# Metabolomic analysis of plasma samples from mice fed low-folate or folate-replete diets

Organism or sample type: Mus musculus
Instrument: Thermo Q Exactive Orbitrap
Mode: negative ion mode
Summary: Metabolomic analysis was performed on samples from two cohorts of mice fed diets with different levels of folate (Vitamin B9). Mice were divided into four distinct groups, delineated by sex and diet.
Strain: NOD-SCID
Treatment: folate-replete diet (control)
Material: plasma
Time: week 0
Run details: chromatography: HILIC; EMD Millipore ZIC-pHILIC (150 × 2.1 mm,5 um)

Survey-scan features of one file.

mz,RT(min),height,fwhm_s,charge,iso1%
123.902,8.99,8.1e5,20,-,-
283.114,8.99,7.2e5,9,1,7
382.105,8.99,7.1e5,9,-,-
387.166,8.99,5.0e5,9,-,-
130.062,9.01,1.5e6,13,1,6
165.041,9.03,1.4e6,14,1,5
353.091,9.03,5.1e5,12,1,15
130.051,9.06,1.6e6,12,1,7
310.115,9.06,9.7e5,12,1,10
227.116,9.06,7.6e5,13,1,11
463.094,9.06,4.7e5,19,-,-
91.022,9.08,5.7e5,63,-,-
166.055,9.12,2.0e6,27,-,-
101.025,9.12,1.4e6,13,-,-
179.057,9.14,3.6e6,14,1,6
89.025,9.14,3.6e6,22,1,3
283.030,9.14,1.9e6,22,1,8
71.014,9.14,1.4e6,12,1,4
119.035,9.14,7.2e5,16,-,-
131.035,9.14,4.8e5,21,-,-
367.107,9.16,4.0e7,23,1,13
366.110,9.16,9.9e6,23,-,-
547.170,9.16,6.0e6,13,1,21
113.025,9.16,3.7e6,10,1,5
546.173,9.16,1.5e6,14,-,-
143.035,9.16,9.3e5,19,1,8
359.121,9.16,8.6e5,13,1,13
85.030,9.16,8.2e5,23,1,4
87.009,9.16,4.9e5,29,-,-
94.981,9.18,4.8e6,87,-,-
161.046,9.18,1.4e6,24,-,-
76.970,9.18,5.6e5,348,-,-
127.052,9.20,1.9e6,3,-,-
445.084,9.20,1.4e6,20,1,17
361.008,9.22,2.2e6,22,1,14
360.012,9.24,5.1e5,21,-,-
167.044,9.26,1.1e6,15,1,5
325.126,9.28,6.1e6,10,1,12
123.902,9.28,9.3e5,17,-,-
307.115,9.28,4.5e5,12,1,11
